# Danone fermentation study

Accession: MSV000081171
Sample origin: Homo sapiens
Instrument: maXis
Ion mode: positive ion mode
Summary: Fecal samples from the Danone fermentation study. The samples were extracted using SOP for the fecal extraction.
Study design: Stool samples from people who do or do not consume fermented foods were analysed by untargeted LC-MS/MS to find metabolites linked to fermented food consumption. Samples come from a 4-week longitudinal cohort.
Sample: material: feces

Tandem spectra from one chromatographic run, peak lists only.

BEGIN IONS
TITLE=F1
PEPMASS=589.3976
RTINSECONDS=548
589.392 100
587.548 60
447.289 10
563.384 8
389.252 8
505.335 7
186.125 7
496.328 6
438.290 6
117.089 5
503.326 5
267.178 5
244.165 5
331.208 5
247.829 5
380.252 4
585.850 4
561.359 4
175.131 4
215.142 4
487.337 4
248.168 4
325.220 4
END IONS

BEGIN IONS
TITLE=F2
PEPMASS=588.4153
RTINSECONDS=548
389.248 100
81.032 76
447.293 63
505.331 59
267.180 58
503.317 57
563.373 56
117.089 53
215.144 50
445.269 44
184.891 41
247.830 40
588.417 37
244.167 37
271.152 36
325.220 35
186.127 35
306.209 35
545.366 35
END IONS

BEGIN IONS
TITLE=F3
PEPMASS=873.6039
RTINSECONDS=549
873.605 100
871.631 4
871.128 4
505.335 1
679.457 1
621.419 1
563.377 1
447.290 1
737.497 1
389.252 1
END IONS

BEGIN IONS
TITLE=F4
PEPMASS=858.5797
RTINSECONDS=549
858.582 100
621.415 10
835.573 10
679.460 9
117.090 9
836.082 9
244.168 8
563.371 8
505.335 7
856.604 7
273.184 7
737.501 6
302.210 6
389.254 5
447.292 5
233.175 5
853.593 5
157.120 5
99.081 4
807.062 4
856.106 4
101.096 4
115.076 4
677.449 4
175.133 4
854.596 4
738.505 4
158.963 3
END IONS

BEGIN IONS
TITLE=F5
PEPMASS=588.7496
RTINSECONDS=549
563.376 100
117.091 97
447.291 89
505.331 74
467.315 67
244.168 65
186.126 57
267.174 55
329.191 51
409.266 50
389.253 50
305.873 49
409.774 44
99.082 42
247.829 42
157.106 41
175.135 41
273.186 41
END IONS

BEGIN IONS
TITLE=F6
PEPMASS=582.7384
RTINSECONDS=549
580.051 100
580.384 84
389.252 67
447.297 64
409.265 61
117.093 57
81.031 56
496.326 55
580.715 54
247.830 52
302.203 47
438.291 45
505.333 41
380.240 37
233.173 35
248.166 34
267.179 31
228.814 27
175.132 26
448.296 26
313.199 25
331.209 25
350.220 24
158.963 23
186.120 23
438.794 23
273.187 22
215.145 22
END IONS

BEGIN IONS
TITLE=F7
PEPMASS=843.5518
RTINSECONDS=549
843.558 100
841.580 12
841.925 8
841.076 8
821.061 8
820.553 6
840.912 6
226.954 4
821.552 3
200.120 2
87.045 2
841.243 2
840.593 2
591.370 2
158.967 2
473.306 2
820.732 2
840.551 2
764.199 1
417.241 1
244.174 1
81.032 1
197.113 1
533.331 1
90.975 1
839.556 1
342.190 1
216.933 1
END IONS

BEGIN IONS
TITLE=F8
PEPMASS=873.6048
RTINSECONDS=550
873.606 100
871.630 4
871.129 4
679.462 1
737.503 1
563.377 1
621.418 1
447.295 1
505.335 1
795.543 1
843.558 1
END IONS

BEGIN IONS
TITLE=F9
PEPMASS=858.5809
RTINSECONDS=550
858.582 100
835.579 10
836.076 7
856.604 6
117.092 5
856.102 5
447.294 5
505.340 5
331.228 4
273.188 4
389.252 4
679.465 4
99.080 4
795.541 4
737.509 4
175.135 4
621.418 4
836.581 4
186.125 3
244.165 3
115.073 3
563.374 3
101.095 3
81.032 3
157.122 3
302.209 3
853.592 3
680.474 3
END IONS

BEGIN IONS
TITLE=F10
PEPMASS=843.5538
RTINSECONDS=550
843.559 100
841.580 13
841.080 9
841.911 8
821.060 8
820.547 6
87.045 5
841.230 4
821.560 3
840.919 3
822.051 2
226.951 2
313.202 2
792.539 2
287.186 2
792.030 2
258.166 1
158.963 1
815.033 1
791.548 1
81.026 1
117.090 1
316.215 1
798.058 1
840.269 1
841.458 1
243.950 1
447.303 1
END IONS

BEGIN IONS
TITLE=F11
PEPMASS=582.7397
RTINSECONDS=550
580.390 100
580.053 80
580.724 58
273.189 48
438.285 43
447.294 42
81.032 39
581.054 38
247.828 35
186.124 32
389.248 27
409.268 27
117.092 26
351.223 25
380.248 24
409.772 21
228.816 19
233.173 19
99.081 18
215.143 18
175.133 17
448.297 17
496.853 16
563.374 16
487.328 15
505.338 15
574.385 15
115.078 14
END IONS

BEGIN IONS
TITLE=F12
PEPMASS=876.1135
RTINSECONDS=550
874.108 100
873.606 99
874.608 52
873.100 7
872.598 6
END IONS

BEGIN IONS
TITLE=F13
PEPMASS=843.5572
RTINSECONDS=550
843.560 100
841.580 15
841.083 9
821.062 6
820.550 5
841.919 5
87.044 5
792.040 2
287.182 2
841.242 2
226.951 1
821.569 1
229.141 1
822.048 1
840.907 1
258.164 1
764.194 1
840.588 1
791.524 1
840.095 1
417.246 1
841.696 1
841.786 1
158.963 1
81.030 1
341.192 1
157.122 1
320.865 1
END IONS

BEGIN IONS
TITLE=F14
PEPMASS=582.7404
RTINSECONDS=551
580.382 100
580.049 95
389.251 40
580.724 38
581.051 32
247.829 32
496.331 31
175.132 30
447.302 26
267.174 25
233.173 24
215.147 23
273.187 23
313.208 22
579.716 22
117.090 20
302.209 20
331.212 19
186.126 18
380.744 17
409.266 17
438.292 17
390.262 17
380.253 16
525.361 16
563.380 16
561.365 15
228.816 15
END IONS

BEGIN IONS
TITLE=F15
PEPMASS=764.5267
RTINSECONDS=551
764.527 100
762.869 11
226.952 10
158.964 6
737.504 6
738.506 5
762.544 4
621.420 4
430.920 4
763.005 4
677.439 3
760.846 3
762.498 3
337.101 3
216.920 3
739.488 3
761.040 3
101.070 3
184.889 3
744.810 3
370.253 3
409.273 3
727.464 2
423.697 2
761.544 2
235.123 2
728.491 2
563.370 2
END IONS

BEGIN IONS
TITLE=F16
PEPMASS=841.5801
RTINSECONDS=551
841.585 100
821.057 90
820.553 59
821.551 53
87.045 40
226.949 29
371.241 18
255.160 16
838.588 15
822.059 14
797.550 14
791.523 14
839.092 12
814.538 11
200.119 10
768.523 10
792.044 10
417.259 10
634.881 9
837.056 9
241.105 9
299.153 9
798.049 9
823.556 9
157.122 9
430.910 8
END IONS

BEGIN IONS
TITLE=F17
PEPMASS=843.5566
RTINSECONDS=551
843.558 100
841.584 12
841.085 9
821.051 5
841.919 5
820.550 4
87.043 2
841.232 2
840.911 2
821.554 2
792.040 1
791.539 1
229.146 1
540.898 1
797.543 1
200.120 1
841.158 1
226.954 1
99.081 1
158.960 1
531.308 1
798.049 1
762.522 1
336.930 1
840.602 1
841.304 1
445.282 1
341.189 1
END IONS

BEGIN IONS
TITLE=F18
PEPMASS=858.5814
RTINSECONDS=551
858.583 100
835.579 9
856.600 7
836.079 6
856.106 6
273.187 5
447.291 5
563.380 4
836.584 4
244.166 4
621.425 4
175.133 3
737.507 3
679.465 3
795.558 2
853.587 2
505.334 2
117.092 2
302.205 2
115.076 2
503.309 2
561.366 2
101.095 2
215.149 2
87.043 2
226.949 2
807.070 2
331.208 2
END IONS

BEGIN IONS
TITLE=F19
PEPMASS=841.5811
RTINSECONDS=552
841.582 100
820.561 68
821.056 66
226.952 39
87.043 32
791.549 21
821.559 15
837.576 15
838.072 13
822.050 10
566.890 10
226.121 9
498.900 9
839.576 9
839.916 8
90.976 7
839.262 7
764.864 7
158.962 7
792.550 7
99.079 6
362.929 6
811.352 6
591.377 6
683.458 6
792.029 6
839.958 6
145.086 6
END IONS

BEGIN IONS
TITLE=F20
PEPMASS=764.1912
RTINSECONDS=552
764.194 100
762.517 10
226.953 5
101.071 5
762.190 4
216.924 3
158.960 3
496.330 3
467.315 3
430.910 3
525.347 3
727.973 3
284.812 3
389.247 3
761.860 2
761.024 2
157.105 2
175.128 2
503.314 2
757.543 2
505.331 2
352.800 2
737.503 2
761.336 2
761.603 2
331.236 2
554.366 2
759.222 2
END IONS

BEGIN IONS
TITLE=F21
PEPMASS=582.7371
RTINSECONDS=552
580.388 100
580.043 66
580.727 52
81.031 33
186.122 30
581.053 29
438.286 26
248.163 23
447.288 22
505.335 21
267.177 20
117.091 20
175.134 19
389.255 19
409.273 18
438.789 18
467.308 17
496.833 17
380.244 16
325.220 14
101.095 13
563.388 13
331.225 13
302.710 13
247.826 13
215.139 12
371.241 12
229.150 12
END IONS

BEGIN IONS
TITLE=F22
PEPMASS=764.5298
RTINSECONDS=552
764.528 100
762.527 17
763.008 13
226.950 8
762.873 7
362.926 4
101.071 3
325.221 3
762.210 3
430.920 3
284.813 2
306.216 2
525.349 2
679.459 2
99.079 2
761.517 2
762.177 2
737.507 2
117.091 2
302.206 2
352.810 2
467.315 2
621.406 2
733.473 2
756.861 2
END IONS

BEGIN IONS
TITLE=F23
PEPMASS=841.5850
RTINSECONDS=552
841.580 100
821.056 82
820.557 45
821.562 33
87.045 28
226.952 28
822.062 23
791.529 22
362.926 18
158.964 14
792.040 14
838.062 13
839.109 12
764.873 11
839.569 9
822.914 9
798.546 8
797.567 8
417.247 8
566.878 8
822.563 7
679.455 7
311.931 7
475.289 7
352.904 7
798.056 7
727.490 7
764.532 7
END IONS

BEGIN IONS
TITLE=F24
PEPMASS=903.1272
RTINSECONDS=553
873.604 100
874.104 74
903.127 64
874.608 42
901.600 17
226.951 14
872.594 9
875.112 9
900.645 7
362.925 6
158.965 6
901.163 5
880.614 5
476.158 5
900.138 4
874.523 4
END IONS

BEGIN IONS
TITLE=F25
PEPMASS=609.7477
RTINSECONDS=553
609.750 100
590.400 64
590.068 37
590.739 32
215.149 9
337.101 8
591.407 8
607.396 7
226.949 6
589.982 6
561.846 5
596.919 5
89.060 4
216.929 4
525.845 4
331.737 4
545.932 4
166.125 4
175.133 4
245.166 4
502.328 4
339.043 4
501.396 4
602.428 4
559.377 4
END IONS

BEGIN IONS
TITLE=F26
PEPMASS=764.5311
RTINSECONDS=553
764.531 100
762.519 19
763.019 15
762.876 6
226.951 5
430.906 5
362.927 3
496.329 3
737.496 2
762.207 2
757.212 2
162.999 2
447.304 2
215.140 2
505.343 2
740.007 1
363.912 1
90.978 1
761.537 1
524.330 1
761.865 1
726.113 1
760.214 1
285.814 1
331.221 1
739.503 1
99.080 1
554.363 1
END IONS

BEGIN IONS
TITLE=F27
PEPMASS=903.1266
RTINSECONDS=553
903.129 100
873.607 64
874.107 48
901.610 35
874.613 30
587.543 6
226.952 6
875.103 6
900.649 6
158.962 5
900.161 5
875.622 5
899.618 5
873.100 5
87.041 4
880.265 4
899.666 4
872.588 3
200.951 3
498.902 3
900.930 3
566.888 3
362.934 3
588.547 3
320.864 3
873.793 3
END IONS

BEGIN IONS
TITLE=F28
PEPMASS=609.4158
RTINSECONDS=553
609.414 100
590.072 23
590.404 12
590.745 11
184.883 4
590.361 4
248.170 3
607.443 3
175.130 3
266.838 3
389.244 3
448.299 2
496.836 2
589.417 2
554.895 2
186.130 2
200.939 2
200.957 2
291.219 2
346.415 2
591.077 2
380.254 2
601.105 2
END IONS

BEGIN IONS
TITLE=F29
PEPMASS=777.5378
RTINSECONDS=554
777.537 100
775.562 7
226.952 6
90.979 5
757.023 5
472.908 4
775.523 4
371.754 4
216.933 4
157.124 4
284.817 3
158.967 3
247.827 3
725.494 3
775.040 3
698.463 3
87.046 3
495.740 3
628.094 3
596.733 3
749.054 3
200.954 3
682.532 3
739.477 3
267.158 2
763.727 2
473.277 2
723.812 2
END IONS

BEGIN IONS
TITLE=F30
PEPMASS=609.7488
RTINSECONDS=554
609.748 100
590.066 13
590.404 10
590.725 4
363.247 3
563.368 3
184.891 2
81.034 2
117.093 2
313.204 2
336.925 2
215.130 2
287.181 2
568.270 2
607.800 2
590.763 2
505.339 2
525.348 2
590.348 2
END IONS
